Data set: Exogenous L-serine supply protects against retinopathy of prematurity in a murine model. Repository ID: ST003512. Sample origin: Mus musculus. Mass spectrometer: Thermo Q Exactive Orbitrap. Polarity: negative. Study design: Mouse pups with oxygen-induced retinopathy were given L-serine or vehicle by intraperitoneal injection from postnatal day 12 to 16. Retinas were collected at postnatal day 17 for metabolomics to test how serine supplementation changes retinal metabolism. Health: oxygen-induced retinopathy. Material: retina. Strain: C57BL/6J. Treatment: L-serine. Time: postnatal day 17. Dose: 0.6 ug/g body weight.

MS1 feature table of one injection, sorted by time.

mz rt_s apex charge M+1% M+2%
280.0121 613 3.3e4 - - -
243.0609 613 1.3e4 - - -
202.0471 613 1.2e4 - - -
146.0444 615 1.1e5 - - -
261.0716 615 6.8e4 1 9 -
213.0503 615 3.7e4 - - -
423.0698 615 2.5e4 - - -
125.0706 615 2.4e4 - - -
229.0275 615 2.3e4 - - -
269.0203 615 2.0e4 - - -
194.9383 615 1.7e4 - - -
370.0559 615 1.7e4 - - -
177.0388 615 1.3e4 - - -
102.0547 616 8.7e4 - - -
200.0550 616 6.4e4 - - -
139.0499 616 5.7e4 - - -
169.0605 616 5.0e4 - - -
309.1080 616 4.1e4 - - -
195.0397 616 3.2e4 - - -
203.0481 616 3.1e4 - - -
364.0871 616 1.7e4 - - -
94.9628 616 1.6e4 - - -
201.0502 616 1.5e4 - - -
295.0924 616 1.3e4 - - -
160.0058 616 1.2e4 - - -
157.0604 616 1.2e4 - - -
144.0651 617 6.5e4 - - -
126.9036 617 4.9e4 - - -
170.0444 617 3.8e4 - - -
175.0662 617 3.4e4 - - -
210.0369 617 1.4e4 - - -
191.0545 618 1.4e4 - - -
366.0488 620 9.3e4 - - -
194.0235 620 7.9e4 - - -
90.9700 620 3.5e4 - - -
211.9985 620 2.5e4 - - -
68.0493 620 2.0e4 - - -
249.9834 620 1.9e4 - - -
192.0122 620 1.6e4 - - -
382.0438 620 1.4e4 - - -
263.0695 620 1.3e4 - - -
101.0231 621 7.0e4 - - -
288.1189 621 5.7e4 1 12 -
187.0709 621 1.9e4 - - -
181.0127 621 1.5e4 - - -
163.0233 623 2.3e4 - - -
173.9560 623 2.1e4 - - -
117.9272 623 1.9e4 - - -
94.9960 623 1.8e4 - - -
202.0342 623 1.5e4 - - -
232.9233 623 1.4e4 - - -
196.9928 624 3.3e4 - - -
368.0364 624 1.6e4 - - -
193.0339 624 1.4e4 - - -
241.0105 625 7.6e4 - - -
383.1132 625 6.1e4 1 17 -
240.0169 625 4.8e4 - - -
302.0538 625 3.5e4 - - -
350.0716 627 3.6e4 - - -
207.8286 627 1.7e4 - - -
122.0346 628 3.4e4 - - -
162.0659 628 1.9e4 - - -
189.0767 628 1.7e4 - - -
198.0771 628 1.3e4 - - -
146.0710 628 1.2e4 - - -
160.0502 628 1.2e4 - - -
132.0288 630 1.0e5 - - -
568.0995 630 2.2e4 - - -
88.4898 630 1.6e4 - - -
177.0765 630 1.6e4 - - -
144.0553 630 1.6e4 - - -
78.3852 630 1.4e4 - - -
96.9917 630 1.3e4 - - -
135.0298 630 1.3e4 - - -
84.7174 630 1.2e4 - - -
100.6818 630 1.2e4 - - -
173.0819 630 1.2e4 - - -
175.0366 631 9.9e4 - - -
273.9649 631 7.5e4 - - -
211.9953 631 4.5e4 - - -
387.0435 631 3.5e4 1 22 -
262.9722 631 3.2e4 - - -
138.0215 631 2.7e4 - - -
130.0764 631 2.3e4 - - -
134.0457 631 2.2e4 - - -
393.0515 631 2.0e4 - - -
84.7166 631 1.6e4 - - -
337.0763 631 1.6e4 - - -
486.2152 631 1.3e4 - - -
157.3157 631 1.2e4 - - -
210.0770 631 1.2e4 - - -
264.9704 631 1.2e4 - - -
131.0348 633 6.8e4 - - -
145.0505 633 6.3e4 - - -
90.0085 633 2.2e4 - - -
202.0720 633 1.5e4 - - -
108.0189 633 1.5e4 - - -
175.0609 633 1.5e4 - - -
78.3861 633 1.4e4 - - -
229.9969 633 1.4e4 - - -
183.0660 633 1.3e4 - - -
89.0132 633 1.2e4 - - -
187.0611 633 1.2e4 - - -
88.4903 633 1.2e4 - - -
201.0767 633 1.2e4 - - -
187.1074 634 3.9e4 - - -
194.9954 634 3.6e4 - - -
147.0662 634 2.0e4 - - -
213.0880 634 1.4e4 - - -
166.0165 635 4.5e4 - - -
145.0505 635 4.2e4 - - -
105.0179 635 2.7e4 - - -
267.0711 635 1.6e4 - - -
172.9565 637 7.4e4 - - -
173.9563 637 1.5e4 - - -
194.0115 637 1.4e4 - - -
161.0076 637 1.3e4 - - -
243.0261 637 1.2e4 - - -
314.0175 638 1.1e5 - - -
194.9043 638 6.4e4 - - -
189.0026 638 4.6e4 - - -
240.0170 638 3.6e4 - - -
242.0327 638 1.9e4 - - -
628.0549 639 7.6e4 1 22 -
280.0120 639 3.1e4 - - -
208.0270 639 2.2e4 - - -
231.0973 639 1.6e4 - - -
137.0261 639 1.5e4 - - -
684.0499 639 1.5e4 - - -
177.0388 639 1.4e4 - - -
182.9954 641 9.4e4 - - -
182.0113 641 6.5e4 - - -
205.9936 641 1.9e4 - - -
560.0790 641 1.9e4 - - -
644.0292 641 1.6e4 - - -
563.0668 641 1.5e4 - - -
558.0626 641 1.2e4 - - -
261.0273 642 5.4e4 - - -
148.0316 642 2.0e4 - - -
174.0819 643 8.6e4 - - -
324.0922 643 2.4e4 - - -
262.9722 643 1.7e4 - - -
371.0695 643 1.7e4 - - -
111.0186 643 1.2e4 - - -
803.1020 643 1.2e4 - - -
174.0791 645 3.7e4 - - -
87.0438 645 3.1e4 - - -
173.9968 646 8.9e4 - - -
300.0182 646 2.4e4 - - -
366.0661 646 1.2e4 - - -
103.0387 648 6.4e4 - - -
299.0259 648 3.9e4 1 29 -
365.0519 648 2.0e4 - - -
226.0013 648 1.4e4 - - -
404.0126 649 9.6e4 - - -
167.9957 649 9.4e4 - - -
79.9561 649 9.2e4 - - -
425.0366 649 5.2e4 1 13 -
423.0209 649 2.4e4 - - -
106.9794 649 2.1e4 - - -
114.0771 649 1.8e4 - - -
214.9675 649 1.7e4 - - -
181.0126 649 1.7e4 - - -
363.0363 649 1.6e4 - - -
135.0005 649 1.3e4 - - -
217.9726 651 2.5e4 - - -
406.0287 651 1.6e4 - - -
397.0782 652 3.3e4 - - -
427.0520 652 2.7e4 - - -
407.0260 652 1.7e4 - - -
239.9604 652 1.5e4 - - -
75.0075 653 6.3e4 - - -
353.0582 653 5.6e4 1 13 -
203.8330 653 4.7e4 - - -
136.0059 653 4.5e4 - - -
198.8635 653 2.9e4 - - -
152.9790 653 2.4e4 - - -
399.0938 653 2.1e4 - - -
409.0415 653 2.0e4 - - -
217.9784 653 1.3e4 - - -
381.0835 653 1.2e4 - - -
401.0559 654 7.4e4 1 14 -
383.0453 654 5.2e4 - - -
241.0105 654 4.2e4 - - -
83.0126 654 3.1e4 - - -
164.0372 654 2.2e4 - - -
217.8345 654 2.1e4 - - -
256.9895 656 8.7e4 1 7 10
71.0125 656 6.5e4 - - -
419.0663 656 6.1e4 1 16 -
599.1927 656 2.3e4 1 27 -
128.9911 656 1.2e4 - - -
515.0542 657 2.2e4 - - -
854.1269 657 1.4e4 - - -
199.9678 658 4.4e4 - - -
324.5277 658 1.5e4 - - -
533.0648 658 1.4e4 - - -
130.9971 658 1.2e4 - - -
306.0753 660 2.2e4 - - -
684.0829 660 1.3e4 - - -
